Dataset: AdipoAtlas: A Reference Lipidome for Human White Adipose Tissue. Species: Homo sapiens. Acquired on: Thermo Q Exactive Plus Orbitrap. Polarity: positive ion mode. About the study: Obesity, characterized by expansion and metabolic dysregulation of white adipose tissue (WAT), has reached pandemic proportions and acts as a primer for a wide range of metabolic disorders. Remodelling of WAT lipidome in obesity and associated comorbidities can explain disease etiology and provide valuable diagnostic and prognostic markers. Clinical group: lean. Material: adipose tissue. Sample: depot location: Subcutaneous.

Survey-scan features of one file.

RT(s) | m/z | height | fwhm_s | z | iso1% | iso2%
371 | 144.982 | 8.9e6 | 13 | - | - | -
371 | 158.027 | 8.1e6 | 10 | - | - | -
372 | 104.107 | 8.7e6 | 5 | - | - | -
375 | 104.107 | 1.4e7 | 5 | - | - | -
377 | 497.343 | 1.5e7 | 14 | 1 | 15 | -
377 | 518.322 | 8.4e6 | 12 | 1 | 28 | -
378 | 104.107 | 1.3e7 | 3 | - | - | -
379 | 496.340 | 5.9e7 | 13 | - | - | -
380 | 158.027 | 8.1e6 | 6 | - | - | -
381 | 104.107 | 1.4e7 | 4 | 1 | 6 | -
381 | 426.357 | 8.7e6 | 11 | 1 | 26 | 3
382 | 100.076 | 6.1e6 | 17 | - | - | -
383 | 144.982 | 8.5e6 | 3 | - | - | -
389 | 275.258 | 6.3e6 | 9 | 1 | 18 | 2
390 | 104.107 | 1.5e7 | 3 | - | - | -
394 | 529.399 | 4.8e7 | 12 | 1 | 28 | 4
394 | 104.107 | 1.7e7 | 3 | 1 | 6 | -
394 | 551.381 | 7.4e6 | 11 | 1 | 28 | 4
395 | 522.355 | 2.1e7 | 13 | 1 | 31 | 5
397 | 104.107 | 1.4e7 | 2 | - | - | -
398 | 104.107 | 1.2e7 | 3 | - | - | -
400 | 104.107 | 1.2e7 | 10 | - | - | -
403 | 144.982 | 9.2e6 | 23 | - | - | -
403 | 100.076 | 6.1e6 | 6 | - | - | -
405 | 158.027 | 8.7e6 | 19 | - | - | -
405 | 280.263 | 6.1e6 | 9 | 1 | 18 | 2
412 | 158.027 | 8.3e6 | 4 | - | - | -
414 | 100.076 | 6.5e6 | 6 | - | - | -
417 | 420.332 | 1.8e7 | 9 | 1 | 22 | 3
426 | 144.982 | 9.0e6 | 16 | - | - | -
430 | 158.027 | 8.5e6 | 17 | - | - | -
430 | 144.982 | 9.2e6 | 6 | - | - | -
445 | 144.982 | 8.3e6 | 2 | - | - | -
448 | 214.090 | 1.3e8 | 306 | - | - | -
449 | 158.027 | 9.0e6 | 19 | - | - | -
453 | 158.027 | 8.5e6 | 5 | - | - | -
455 | 144.982 | 9.5e6 | 4 | - | - | -
455 | 100.076 | 6.2e6 | 5 | - | - | -
468 | 158.027 | 9.0e6 | 13 | - | - | -
471 | 100.076 | 6.4e6 | 4 | - | - | -
472 | 144.982 | 9.5e6 | 6 | - | - | -
474 | 158.027 | 9.7e6 | 19 | - | - | -
476 | 100.076 | 6.2e6 | 6 | - | - | -
479 | 144.982 | 9.5e6 | 4 | - | - | -
479 | 256.263 | 1.4e7 | 9 | 1 | 16 | -
479 | 216.085 | 6.3e6 | 91 | - | - | -
481 | 100.076 | 6.1e6 | 5 | - | - | -
481 | 144.982 | 9.7e6 | 3 | - | - | -
486 | 100.076 | 6.3e6 | 13 | - | - | -
490 | 144.982 | 9.5e6 | 14 | - | - | -
492 | 394.293 | 6.0e6 | 10 | 1 | 24 | 3
494 | 158.027 | 9.6e6 | 18 | - | - | -
496 | 282.279 | 2.3e7 | 9 | 1 | 20 | 2
498 | 100.076 | 6.6e6 | 9 | - | - | -
510 | 216.085 | 6.1e6 | 21 | - | - | -
514 | 158.027 | 9.3e6 | 5 | - | - | -
516 | 524.371 | 2.1e7 | 13 | 1 | 28 | 5
517 | 144.982 | 1.0e7 | 14 | - | - | -
522 | 158.027 | 9.5e6 | 8 | - | - | -
527 | 158.027 | 9.0e6 | 9 | - | - | -
531 | 379.282 | 1.7e7 | 10 | 1 | 24 | 2
538 | 214.090 | 1.4e8 | 72 | - | - | -
539 | 158.027 | 9.0e6 | 3 | - | - | -
545 | 158.027 | 9.4e6 | 4 | - | - | -
546 | 518.457 | 7.1e6 | 10 | 1 | 34 | -
548 | 158.027 | 9.3e6 | 6 | - | - | -
548 | 144.982 | 8.8e6 | 4 | - | - | -
557 | 100.076 | 6.1e6 | 8 | - | - | -
558 | 158.027 | 9.4e6 | 7 | - | - | -
559 | 404.350 | 4.0e7 | 12 | - | - | -
559 | 144.982 | 9.2e6 | 4 | - | - | -
560 | 382.368 | 1.9e8 | 10 | 1 | 26 | -
562 | 405.353 | 1.0e7 | 12 | 1 | 21 | 6
565 | 158.027 | 9.6e6 | 9 | - | - | -
565 | 165.091 | 8.8e6 | 5 | 1 | 11 | -
565 | 144.982 | 1.0e7 | 4 | - | - | -
565 | 429.373 | 8.0e6 | 9 | 1 | 31 | 5
571 | 144.982 | 9.7e6 | 7 | - | - | -
573 | 144.982 | 9.4e6 | 4 | - | - | -
573 | 214.090 | 1.4e8 | 52 | - | - | -
573 | 216.085 | 6.4e6 | 60 | - | - | -
577 | 158.027 | 8.9e6 | 3 | - | - | -
583 | 158.027 | 9.3e6 | 7 | - | - | -
586 | 144.982 | 9.7e6 | 2 | - | - | -
589 | 409.331 | 6.7e6 | 9 | 1 | 27 | 4
589 | 100.076 | 6.4e6 | 3 | - | - | -
593 | 144.982 | 9.8e6 | 7 | - | - | -
595 | 214.090 | 1.4e8 | 7 | - | - | -
595 | 158.027 | 9.7e6 | 6 | - | - | -
599 | 144.982 | 9.8e6 | 16 | - | - | -
604 | 158.027 | 1.0e7 | 8 | - | - | -
607 | 565.404 | 6.0e6 | 9 | 1 | 45 | 11
609 | 158.027 | 9.7e6 | 3 | - | - | -
610 | 444.405 | 1.0e8 | 9 | 1 | 28 | 4
610 | 466.387 | 8.6e7 | 9 | 1 | 28 | 4
612 | 214.090 | 1.6e8 | 58 | - | - | -
615 | 310.310 | 3.3e7 | 9 | - | - | -
615 | 284.295 | 1.6e7 | 10 | 1 | 19 | 2
616 | 311.314 | 7.5e6 | 9 | 1 | 10 | -
618 | 149.023 | 1.1e7 | 4 | 1 | 11 | 1
618 | 144.982 | 9.9e6 | 4 | - | - | -
619 | 391.284 | 3.6e7 | 9 | 1 | 28 | 3
622 | 144.982 | 1.0e7 | 5 | - | - | -
622 | 413.266 | 9.9e6 | 8 | 1 | 25 | 3
622 | 100.076 | 6.7e6 | 26 | 1 | 9 | -
626 | 100.076 | 6.7e6 | 6 | - | - | -
631 | 158.027 | 1.0e7 | 10 | - | - | -
633 | 371.315 | 9.4e6 | 11 | 1 | 23 | -
636 | 144.982 | 1.0e7 | 25 | - | - | -
638 | 158.027 | 9.9e6 | 13 | - | - | -
639 | 336.326 | 2.7e7 | 10 | - | - | -
647 | 158.027 | 1.0e7 | 5 | - | - | -
653 | 100.076 | 6.6e6 | 14 | - | - | -
656 | 158.027 | 1.0e7 | 8 | 1 | 7 | -
661 | 144.982 | 1.0e7 | 9 | - | - | -
661 | 100.076 | 6.5e6 | 6 | - | - | -
668 | 214.090 | 1.5e8 | 11 | - | - | -
670 | 144.982 | 9.3e6 | 2 | - | - | -
672 | 144.982 | 1.0e7 | 3 | - | - | -
678 | 158.027 | 1.1e7 | 8 | - | - | -
679 | 144.982 | 1.0e7 | 9 | - | - | -
681 | 144.982 | 9.2e6 | 3 | - | - | -
683 | 144.982 | 1.0e7 | 4 | - | - | -
688 | 144.982 | 9.6e6 | 3 | - | - | -
690 | 144.982 | 9.4e6 | 4 | - | - | -
692 | 144.982 | 1.0e7 | 3 | - | - | -
695 | 144.982 | 1.0e7 | 5 | - | - | -
696 | 100.076 | 6.6e6 | 8 | - | - | -
697 | 158.027 | 1.1e7 | 12 | - | - | -
699 | 144.982 | 8.8e6 | 3 | - | - | -
701 | 158.027 | 1.0e7 | 4 | - | - | -
703 | 100.076 | 7.1e6 | 6 | - | - | -
706 | 283.205 | 9.8e6 | 9 | 2 | 45 | -
707 | 100.076 | 6.7e6 | 4 | - | - | -
707 | 565.404 | 2.4e7 | 8 | 1 | 42 | 9
709 | 158.027 | 1.1e7 | 9 | - | - | -
710 | 428.410 | 6.5e7 | 10 | 1 | 28 | 4
711 | 450.392 | 3.7e7 | 12 | 1 | 29 | 4
715 | 144.982 | 1.0e7 | 5 | - | - | -
716 | 100.076 | 6.3e6 | 4 | - | - | -
720 | 144.982 | 1.1e7 | 22 | - | - | -
724 | 214.090 | 1.7e8 | 90 | - | - | -
724 | 158.027 | 1.1e7 | 11 | - | - | -
732 | 100.076 | 6.8e6 | 4 | - | - | -
733 | 338.330 | 6.9e6 | 7 | - | - | -
735 | 360.323 | 5.0e7 | 10 | 1 | 24 | 3
735 | 158.027 | 1.1e7 | 7 | - | - | -
735 | 321.315 | 6.7e6 | 11 | 1 | 26 | -
735 | 338.341 | 1.1e9 | 11 | 1 | 24 | 3
735 | 675.676 | 9.8e7 | 9 | 1 | 51 | 12
736 | 100.076 | 6.8e6 | 5 | - | - | -
737 | 338.331 | 8.2e6 | 9 | 1 | 24 | -
740 | 100.076 | 7.0e6 | 12 | - | - | -
741 | 144.982 | 9.1e6 | 6 | - | - | -
743 | 158.027 | 1.0e7 | 3 | - | - | -
744 | 144.982 | 1.0e7 | 5 | - | - | -
747 | 158.027 | 1.0e7 | 10 | - | - | -
762 | 158.027 | 1.1e7 | 6 | - | - | -
762 | 144.982 | 1.0e7 | 16 | - | - | -
764 | 100.076 | 6.8e6 | 6 | - | - | -
770 | 144.982 | 9.6e6 | 8 | - | - | -
770 | 158.027 | 1.1e7 | 8 | - | - | -
773 | 647.512 | 2.0e7 | 13 | 1 | 39 | -
774 | 828.544 | 7.6e6 | 9 | 1 | 48 | 13
779 | 158.027 | 1.1e7 | 8 | - | - | -
781 | 100.076 | 6.2e6 | 3 | - | - | -
785 | 144.982 | 9.8e6 | 5 | - | - | -
792 | 100.076 | 6.8e6 | 4 | - | - | -
794 | 158.027 | 1.2e7 | 17 | - | - | -
797 | 144.982 | 1.0e7 | 11 | - | - | -
797 | 100.076 | 7.1e6 | 15 | - | - | -
800 | 644.509 | 1.0e7 | 9 | 1 | 38 | 10
801 | 666.491 | 2.1e7 | 11 | 1 | 38 | 9
801 | 429.373 | 4.1e7 | 10 | 1 | 31 | 5
803 | 469.365 | 1.6e7 | 12 | 1 | 33 | -
805 | 214.090 | 1.8e8 | 185 | - | - | -
805 | 158.027 | 1.2e7 | 14 | 1 | 7 | 5
805 | 216.085 | 8.0e6 | 272 | - | - | -
811 | 144.982 | 1.0e7 | 11 | - | - | -
816 | 158.027 | 1.1e7 | 5 | - | - | -
817 | 144.982 | 9.6e6 | 3 | - | - | -
820 | 100.076 | 6.1e6 | 12 | - | - | -
821 | 158.027 | 1.1e7 | 8 | 1 | 7 | 5
828 | 158.027 | 1.0e7 | 5 | - | - | -
829 | 100.076 | 6.1e6 | 5 | - | - | -
835 | 158.027 | 1.2e7 | 8 | - | - | -
840 | 144.982 | 9.9e6 | 7 | - | - | -
843 | 158.027 | 1.2e7 | 8 | - | - | -
844 | 100.076 | 6.1e6 | 6 | - | - | -
846 | 144.982 | 9.8e6 | 4 | - | - | -
848 | 158.027 | 1.1e7 | 4 | - | - | -
848 | 366.373 | 1.9e7 | 10 | 1 | 25 | 3
849 | 100.076 | 6.5e6 | 12 | - | - | -
852 | 158.027 | 1.2e7 | 5 | - | - | -
858 | 158.027 | 1.1e7 | 3 | - | - | -
858 | 144.982 | 9.6e6 | 16 | - | - | -
860 | 100.076 | 6.1e6 | 4 | - | - | -
861 | 158.027 | 1.2e7 | 4 | - | - | -
862 | 340.357 | 1.9e7 | 11 | - | - | -
863 | 504.439 | 3.4e7 | 12 | 1 | 32 | 5
863 | 482.457 | 2.7e7 | 10 | 1 | 32 | -
863 | 198.185 | 1.3e7 | 813 | - | - | -
863 | 100.076 | 7.5e6 | 35 | - | - | -
864 | 158.027 | 1.2e7 | 8 | - | - | -
864 | 144.982 | 9.5e6 | 3 | - | - | -
864 | 464.446 | 1.5e7 | 10 | 1 | 33 | 6
869 | 144.982 | 9.6e6 | 11 | - | - | -
871 | 158.027 | 1.2e7 | 19 | - | - | -
879 | 675.543 | 1.5e7 | 13 | 1 | 41 | 8
880 | 144.982 | 9.7e6 | 21 | - | - | -
892 | 701.559 | 1.8e7 | 14 | 1 | 43 | 9
894 | 158.027 | 1.2e7 | 4 | - | - | -
899 | 144.982 | 9.5e6 | 10 | - | - | -
900 | 158.027 | 1.1e7 | 3 | 1 | 7 | 5
900 | 144.982 | 9.1e6 | 3 | - | - | -
901 | 484.472 | 5.1e7 | 10 | 1 | 32 | 5
901 | 507.458 | 1.1e7 | 13 | - | - | -
901 | 100.076 | 6.6e6 | 7 | - | - | -
903 | 506.454 | 3.3e7 | 13 | - | - | -
908 | 158.027 | 1.3e7 | 9 | - | - | -
908 | 100.076 | 6.6e6 | 11 | - | - | -
909 | 385.346 | 9.8e7 | 11 | 1 | 29 | 4
909 | 429.373 | 1.1e7 | 15 | 1 | 31 | 5
909 | 730.538 | 9.2e6 | 25 | 1 | 46 | -
913 | 158.027 | 1.2e7 | 3 | - | - | -
915 | 144.982 | 8.6e6 | 3 | - | - | -
916 | 100.076 | 6.4e6 | 10 | - | - | -
916 | 158.027 | 1.1e7 | 3 | - | - | -
919 | 158.027 | 1.2e7 | 3 | - | - | -
922 | 144.982 | 9.1e6 | 12 | - | - | -
927 | 756.553 | 1.3e7 | 16 | 1 | 45 | 11
928 | 689.559 | 1.0e7 | 12 | 1 | 43 | 9
928 | 806.569 | 8.0e6 | 17 | - | - | -
929 | 158.027 | 1.2e7 | 6 | - | - | -
932 | 158.027 | 1.2e7 | 2 | - | - | -
935 | 144.982 | 8.7e6 | 11 | - | - | -
938 | 100.076 | 6.0e6 | 15 | - | - | -
940 | 158.027 | 1.3e7 | 12 | 1 | 7 | -
942 | 780.553 | 8.0e6 | 16 | - | - | -
942 | 144.982 | 8.2e6 | 4 | - | - | -
942 | 100.076 | 6.4e6 | 7 | - | - | -
945 | 144.982 | 7.9e6 | 3 | - | - | -
951 | 165.091 | 6.4e6 | 4 | 1 | 12 | -
952 | 430.381 | 3.5e7 | 11 | - | - | -
952 | 431.388 | 2.7e7 | 9 | 1 | 31 | 5
952 | 429.373 | 1.6e7 | 11 | - | - | -
952 | 100.076 | 6.2e6 | 5 | - | - | -
953 | 554.478 | 8.7e6 | 11 | 1 | 38 | 8
955 | 100.076 | 7.1e6 | 8 | 1 | 9 | -
956 | 165.091 | 6.1e6 | 4 | - | - | -
958 | 144.982 | 8.8e6 | 5 | - | - | -
962 | 158.027 | 1.3e7 | 8 | - | - | -
964 | 570.547 | 8.5e6 | 7 | 1 | 39 | 7
964 | 744.553 | 7.4e6 | 9 | 1 | 47 | 11
967 | 184.073 | 1.3e7 | 3 | - | - | -
968 | 100.076 | 6.0e6 | 8 | - | - | -
969 | 184.073 | 1.7e7 | 2 | 1 | 5 | -
971 | 158.027 | 1.2e7 | 10 | - | - | -
972 | 703.574 | 5.1e8 | 13 | 1 | 44 | 10
972 | 725.556 | 8.0e7 | 14 | 1 | 44 | -
972 | 184.073 | 2.4e7 | 10 | 1 | 5 | 1
972 | 369.351 | 9.8e6 | 15 | - | - | -
972 | 100.076 | 6.1e6 | 5 | - | - | -
973 | 806.568 | 3.9e7 | 12 | 1 | 52 | 12
973 | 1406.141 | 1.3e7 | 9 | 1 | 86 | 35
973 | 764.558 | 7.8e6 | 13 | 1 | 48 | 14
973 | 727.562 | 7.0e6 | 15 | - | - | -
974 | 144.982 | 6.0e6 | 5 | - | - | -
978 | 100.076 | 6.1e6 | 12 | - | - | -
979 | 738.646 | 3.3e7 | 13 | 1 | 46 | 11
981 | 158.027 | 1.4e7 | 5 | - | - | -
981 | 216.085 | 8.9e6 | 173 | 1 | 11 | -
982 | 158.027 | 1.1e7 | 4 | - | - | -
984 | 706.537 | 3.9e7 | 12 | 1 | 40 | 10
986 | 754.535 | 9.8e6 | 15 | 1 | 41 | 9
986 | 729.590 | 8.6e6 | 15 | 1 | 44 | 11
991 | 732.553 | 2.1e8 | 13 | 1 | 45 | 11
991 | 784.575 | 4.1e7 | 10 | - | - | -
993 | 782.569 | 3.2e8 | 12 | 1 | 48 | -
993 | 785.578 | 7.5e6 | 9 | - | - | -
996 | 808.584 | 1.1e8 | 12 | 1 | 51 | 14
996 | 804.550 | 1.4e7 | 10 | 1 | 50 | 10
1000 | 100.076 | 6.9e6 | 12 | - | - | -
1001 | 158.027 | 1.2e7 | 6 | - | - | -
1002 | 556.530 | 1.6e7 | 10 | 1 | 38 | 8
1005 | 758.569 | 5.5e8 | 15 | 1 | 47 | 12
1008 | 784.584 | 1.5e8 | 14 | 1 | 49 | 13
1008 | 706.593 | 2.0e7 | 12 | - | - | -
1009 | 100.076 | 6.3e6 | 4 | - | - | -
1010 | 705.590 | 4.6e7 | 12 | - | - | -
1011 | 780.551 | 2.0e7 | 22 | - | - | -
1012 | 100.076 | 6.9e6 | 2 | - | - | -
1012 | 781.554 | 9.3e6 | 22 | - | - | -
1014 | 100.076 | 6.1e6 | 5 | - | - | -
1015 | 158.027 | 1.4e7 | 8 | 1 | 7 | -
1018 | 806.566 | 6.3e6 | 37 | 1 | 45 | -
1021 | 144.982 | 6.3e6 | 12 | - | - | -
1021 | 100.076 | 6.8e6 | 5 | - | - | -
1023 | 521.456 | 8.1e6 | 14 | 1 | 31 | 8
1024 | 753.613 | 2.4e8 | 14 | 1 | 44 | 11
1024 | 663.453 | 7.1e7 | 10 | 1 | 45 | 10
1024 | 775.594 | 1.6e7 | 16 | 1 | 43 | 12
1024 | 680.480 | 1.5e7 | 10 | 1 | 44 | 11
1024 | 556.493 | 1.2e7 | 14 | 1 | 35 | 7
1024 | 717.590 | 7.0e6 | 12 | 1 | 45 | 10
1026 | 158.027 | 1.3e7 | 7 | 1 | 7 | -
1028 | 752.606 | 1.5e7 | 13 | - | - | -
1028 | 720.553 | 9.8e6 | 13 | 1 | 41 | -
1028 | 717.562 | 8.1e6 | 16 | 1 | 25 | -
1028 | 522.524 | 6.9e6 | 10 | 1 | 40 | 7
1030 | 766.574 | 1.1e8 | 13 | 1 | 49 | 13
1030 | 716.558 | 2.0e7 | 15 | - | - | -
1030 | 810.600 | 1.8e7 | 16 | 1 | 48 | 14
1030 | 792.589 | 3.0e7 | 15 | 1 | 48 | -
1030 | 582.509 | 1.4e7 | 18 | 1 | 38 | -
1030 | 746.569 | 1.4e7 | 15 | - | - | -
1034 | 788.556 | 8.4e6 | 12 | - | - | -
1036 | 216.085 | 8.5e6 | 9 | - | - | -
1036 | 158.027 | 1.3e7 | 11 | - | - | -
1037 | 100.076 | 6.8e6 | 14 | - | - | -
1042 | 724.527 | 2.3e7 | 10 | 1 | 45 | 11
1042 | 750.543 | 1.3e7 | 11 | - | - | -
1043 | 158.027 | 1.3e7 | 4 | - | - | -
1044 | 794.605 | 3.6e7 | 12 | 1 | 50 | 14
1044 | 608.525 | 1.2e7 | 11 | 1 | 40 | -
1044 | 751.546 | 6.2e6 | 11 | - | - | -
1046 | 742.574 | 1.2e8 | 15 | 1 | 45 | 11
1046 | 768.590 | 6.1e7 | 16 | 1 | 50 | 13
1047 | 158.027 | 1.2e7 | 3 | - | - | -
1050 | 158.027 | 1.2e7 | 5 | - | - | -
1050 | 538.519 | 1.0e7 | 10 | 1 | 33 | 8
1050 | 100.076 | 6.9e6 | 4 | - | - | -
1051 | 764.556 | 1.1e7 | 16 | 1 | 45 | -
1051 | 772.584 | 7.5e6 | 16 | 1 | 43 | -
1051 | 790.571 | 6.7e6 | 13 | 1 | 50 | -
1055 | 158.027 | 1.3e7 | 8 | - | - | -
1058 | 590.512 | 7.4e6 | 7 | 1 | 37 | 7
1058 | 144.982 | 7.0e6 | 38 | - | - | -
1058 | 700.527 | 6.8e6 | 11 | 1 | 46 | 11
1060 | 770.606 | 1.8e7 | 10 | 1 | 51 | 13
1060 | 834.600 | 1.2e7 | 10 | 1 | 51 | -
1060 | 550.519 | 9.0e6 | 10 | 1 | 37 | 8
1060 | 568.530 | 9.3e6 | 10 | - | - | -
1061 | 216.085 | 9.0e6 | 41 | - | - | -
1061 | 100.076 | 6.5e6 | 4 | - | - | -
1062 | 744.590 | 2.4e7 | 10 | 1 | 45 | 11
1063 | 158.027 | 1.3e7 | 6 | - | - | -
1064 | 184.073 | 9.4e6 | 5 | - | - | -
1066 | 731.605 | 4.8e7 | 11 | 1 | 46 | -
1066 | 100.076 | 6.7e6 | 7 | - | - | -
1069 | 760.584 | 8.0e8 | 13 | 1 | 47 | 12
1069 | 734.569 | 2.7e8 | 12 | 1 | 43 | 10
1069 | 788.606 | 2.3e7 | 13 | - | - | -
1069 | 184.073 | 1.1e7 | 11 | 1 | 6 | -
1069 | 836.615 | 1.1e7 | 23 | 1 | 49 | 15
1070 | 158.027 | 1.4e7 | 3 | - | - | -
1071 | 158.027 | 1.2e7 | 3 | - | - | -
1075 | 812.606 | 2.0e7 | 13 | 1 | 16 | 3
1075 | 782.566 | 1.5e7 | 27 | 1 | 46 | -
1075 | 757.621 | 6.1e6 | 15 | 1 | 44 | 13
1077 | 158.027 | 1.4e7 | 2 | - | - | -
1078 | 811.603 | 7.4e7 | 15 | - | - | -
1079 | 100.076 | 6.3e6 | 7 | - | - | -
1080 | 810.600 | 1.5e8 | 15 | - | - | -
1081 | 158.027 | 1.3e7 | 7 | - | - | -
1082 | 832.582 | 7.0e6 | 13 | 1 | 52 | 9
1083 | 100.076 | 7.8e6 | 3 | - | - | -
1084 | 813.619 | 7.0e6 | 11 | 1 | 31 | -
1087 | 158.027 | 1.3e7 | 3 | - | - | -
1088 | 768.553 | 9.6e6 | 10 | 1 | 53 | 13
1089 | 158.027 | 1.4e7 | 5 | 1 | 7 | -
1089 | 216.085 | 9.6e6 | 16 | - | - | -
1091 | 789.609 | 6.1e6 | 15 | 1 | 16 | -
1093 | 786.600 | 2.6e8 | 16 | 1 | 49 | 13
1095 | 158.027 | 1.4e7 | 5 | - | - | -
1096 | 144.982 | 6.4e6 | 16 | - | - | -
1097 | 100.076 | 6.7e6 | 9 | - | - | -
1098 | 808.582 | 2.4e7 | 15 | 1 | 48 | -
1102 | 158.027 | 1.4e7 | 8 | - | - | -
1103 | 563.464 | 6.7e6 | 11 | 1 | 39 | 9
1103 | 523.472 | 1.3e7 | 10 | 1 | 36 | 8
1104 | 549.488 | 3.9e7 | 10 | 1 | 38 | 8
1104 | 589.480 | 3.5e7 | 12 | 1 | 38 | 7
1104 | 558.509 | 1.2e7 | 10 | 1 | 35 | 7
1104 | 100.076 | 6.4e6 | 5 | - | - | -
1106 | 584.525 | 6.3e7 | 10 | 1 | 39 | 8
1106 | 311.258 | 6.5e6 | 10 | 1 | 25 | -
1107 | 575.503 | 2.0e7 | 9 | 1 | 39 | 8
1108 | 610.540 | 6.2e7 | 11 | - | - | -
1108 | 100.076 | 7.0e6 | 10 | - | - | -
1110 | 744.590 | 7.2e7 | 17 | - | - | -
1111 | 158.027 | 1.3e7 | 6 | 1 | 9 | -
1112 | 746.596 | 7.3e6 | 11 | - | - | -
1113 | 745.593 | 3.3e7 | 17 | - | - | -
1113 | 813.619 | 1.6e7 | 17 | 1 | 26 | 6
1113 | 766.571 | 9.1e6 | 13 | - | - | -
1115 | 812.616 | 3.0e7 | 17 | - | - | -
1115 | 718.574 | 3.0e7 | 18 | 1 | 44 | 9
1115 | 794.605 | 1.9e7 | 15 | 1 | 50 | -
1115 | 774.600 | 8.4e6 | 19 | 1 | 47 | 12
